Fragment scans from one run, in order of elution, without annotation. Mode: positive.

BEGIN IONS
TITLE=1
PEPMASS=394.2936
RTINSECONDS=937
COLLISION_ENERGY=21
57.0699 49
62.0438 36
80.0045 35
149.0231 80
150.0262 53
151.0275 72
173.1084 36
183.8129 35
191.0850 36
209.1174 100
281.0991 37
394.2979 97
END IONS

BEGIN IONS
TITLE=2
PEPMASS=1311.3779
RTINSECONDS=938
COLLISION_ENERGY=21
153.6044 77
155.3064 79
231.7059 96
308.0540 85
308.6028 83
1022.4371 100
1087.0903 92
END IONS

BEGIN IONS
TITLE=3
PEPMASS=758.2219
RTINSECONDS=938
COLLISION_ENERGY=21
96.8744 3
149.0449 8
162.8389 3
175.8957 3
182.9846 3
184.0731 5
185.1546 3
192.9435 3
200.9679 4
221.0849 7
225.0425 4
239.0949 7
281.0513 17
299.0611 32
341.0190 6
355.0693 11
359.0294 13
415.0363 13
429.0883 11
503.1075 8
530.2386 3
758.2214 100
END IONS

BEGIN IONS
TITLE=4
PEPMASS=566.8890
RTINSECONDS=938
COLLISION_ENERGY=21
120.9120 27
131.0459 31
136.1646 27
151.8268 27
158.9641 100
199.1482 27
282.2788 45
283.2830 49
299.3060 34
300.3093 65
310.3102 73
310.3310 44
311.3131 87
314.2112 30
351.4343 33
430.9124 40
545.8906 31
END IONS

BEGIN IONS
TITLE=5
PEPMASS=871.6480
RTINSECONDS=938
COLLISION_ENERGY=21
98.9146 9
134.9424 10
203.9152 9
209.2014 100
211.9762 10
395.6927 9
419.1165 10
482.4326 9
519.7113 10
795.5508 9
END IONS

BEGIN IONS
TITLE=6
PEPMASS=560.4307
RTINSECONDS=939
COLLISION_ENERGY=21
81.0912 45
99.8581 52
158.9640 100
170.1541 82
295.1975 56
329.8954 51
END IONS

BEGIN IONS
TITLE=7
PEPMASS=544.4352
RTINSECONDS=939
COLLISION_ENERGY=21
70.1217 89
72.4563 98
83.5907 83
99.7023 83
103.5574 85
104.1789 98
134.5894 87
165.9175 86
176.4097 100
312.2116 89
END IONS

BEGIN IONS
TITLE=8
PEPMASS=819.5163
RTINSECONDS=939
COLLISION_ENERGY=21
116.0580 46
156.1750 100
163.9039 43
281.8226 47
362.0596 51
601.4572 50
627.9216 47
703.9448 46
716.4943 52
721.3777 51
END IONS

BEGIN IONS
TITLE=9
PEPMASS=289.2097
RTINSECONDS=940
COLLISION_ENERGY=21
71.9794 10
80.8698 11
88.1120 100
93.1257 11
125.9121 11
165.1885 11
209.8097 12
236.9908 13
END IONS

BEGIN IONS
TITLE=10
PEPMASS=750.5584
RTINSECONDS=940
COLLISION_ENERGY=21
88.1120 100
750.5582 60
END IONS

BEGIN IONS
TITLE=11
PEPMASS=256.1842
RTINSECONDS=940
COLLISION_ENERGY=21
88.0757 1
102.0914 1
125.1073 1
194.0094 4
256.1841 100
END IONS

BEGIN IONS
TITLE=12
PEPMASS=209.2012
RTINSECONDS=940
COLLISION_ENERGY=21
149.0233 3
209.2010 100
END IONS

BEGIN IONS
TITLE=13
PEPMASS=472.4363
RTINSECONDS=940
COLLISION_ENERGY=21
54.9126 34
57.9863 38
87.9723 33
102.1278 100
110.9408 33
174.2079 33
313.3528 41
351.4173 35
463.2805 39
END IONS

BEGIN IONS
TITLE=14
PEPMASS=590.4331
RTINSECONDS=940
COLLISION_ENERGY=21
69.9483 17
71.9192 18
102.1276 100
154.9813 20
169.0788 18
238.8754 18
246.1804 19
259.0584 17
333.2195 19
471.4799 22
582.2258 20
590.4298 44
END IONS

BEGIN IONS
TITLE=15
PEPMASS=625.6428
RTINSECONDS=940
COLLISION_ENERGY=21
69.9700 20
88.1120 100
153.8834 20
513.2548 39
569.3184 30
625.6395 53
END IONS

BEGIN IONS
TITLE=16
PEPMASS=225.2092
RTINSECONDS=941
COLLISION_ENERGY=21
88.1120 19
100.1121 78
102.1276 100
143.1181 10
END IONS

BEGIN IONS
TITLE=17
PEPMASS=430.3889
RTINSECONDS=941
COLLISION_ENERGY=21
56.9117 3
60.0809 10
64.9775 18
98.9840 4
113.0693 3
125.9390 3
138.9081 4
141.9305 4
158.9640 100
158.9951 4
210.0830 5
269.2800 4
430.3868 5
END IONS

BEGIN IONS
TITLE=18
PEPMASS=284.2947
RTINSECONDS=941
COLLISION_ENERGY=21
284.0558 1
284.2947 100
END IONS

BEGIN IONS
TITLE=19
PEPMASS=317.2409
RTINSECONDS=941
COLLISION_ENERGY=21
102.1276 100
152.0124 9
208.9688 9
214.8634 8
END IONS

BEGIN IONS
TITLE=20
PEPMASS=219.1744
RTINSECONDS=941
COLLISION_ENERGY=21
55.6514 2
67.1493 2
79.6535 2
81.6410 2
82.3058 2
103.4001 2
150.1519 2
219.1743 100
END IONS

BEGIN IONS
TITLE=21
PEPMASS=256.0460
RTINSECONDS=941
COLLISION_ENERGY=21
125.1074 8
194.0093 66
256.0461 100
END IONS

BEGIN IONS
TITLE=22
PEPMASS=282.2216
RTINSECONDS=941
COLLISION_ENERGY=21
62.9005 3
108.8531 4
282.2216 100
END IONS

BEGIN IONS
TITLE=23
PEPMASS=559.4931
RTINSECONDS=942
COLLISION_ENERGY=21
64.9776 47
66.9881 45
88.8695 48
264.1771 48
282.0237 46
354.0869 50
425.9954 51
475.3983 100
END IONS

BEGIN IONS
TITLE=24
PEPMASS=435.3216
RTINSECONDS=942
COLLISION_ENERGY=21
59.9795 22
70.0447 22
165.1338 20
213.0635 18
435.3254 100
END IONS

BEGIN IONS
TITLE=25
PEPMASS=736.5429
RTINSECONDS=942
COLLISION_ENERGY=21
87.0771 3
190.2093 3
278.0957 3
288.0169 3
324.6645 3
377.3988 3
403.6836 3
495.2609 4
551.3281 12
597.1061 3
607.3894 10
659.9366 3
663.4536 13
736.5418 100
END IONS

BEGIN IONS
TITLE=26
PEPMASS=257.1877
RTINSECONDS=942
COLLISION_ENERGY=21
54.9332 1
57.0452 1
109.8718 1
127.9648 1
144.8834 1
149.8221 1
195.0133 2
196.0053 2
257.1876 100
END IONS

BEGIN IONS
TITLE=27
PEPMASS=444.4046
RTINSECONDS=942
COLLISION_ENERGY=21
59.9858 81
91.9372 96
194.9395 92
287.7515 82
403.0178 89
429.0890 100
END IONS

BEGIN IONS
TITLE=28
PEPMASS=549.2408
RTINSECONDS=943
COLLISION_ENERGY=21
66.0536 58
81.0483 51
123.1252 53
284.2211 53
325.2447 64
362.3850 55
413.2659 100
450.7305 67
489.1287 57
END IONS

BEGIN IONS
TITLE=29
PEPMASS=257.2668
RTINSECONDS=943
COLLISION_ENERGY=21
62.9022 1
78.0238 1
156.8620 1
182.1190 1
195.0130 4
257.2668 100
END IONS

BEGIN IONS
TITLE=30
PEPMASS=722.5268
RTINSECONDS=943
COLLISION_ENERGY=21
80.0110 68
98.8691 67
102.1277 85
191.8138 68
357.0209 79
665.4627 100
END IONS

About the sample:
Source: Homo sapiens; human cytomegalovirus
Acquired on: Thermo Orbitrap Exploris 240
Preparation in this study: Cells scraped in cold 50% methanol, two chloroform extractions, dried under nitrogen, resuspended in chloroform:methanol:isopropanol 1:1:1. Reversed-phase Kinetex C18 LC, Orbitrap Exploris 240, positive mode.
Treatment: HCMV infection with vehicle (water)
Time: 72 hours post infection
Method: positive mode, reversed phase C18
Strain: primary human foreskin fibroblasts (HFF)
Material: cultured primary fibroblast cells
Study: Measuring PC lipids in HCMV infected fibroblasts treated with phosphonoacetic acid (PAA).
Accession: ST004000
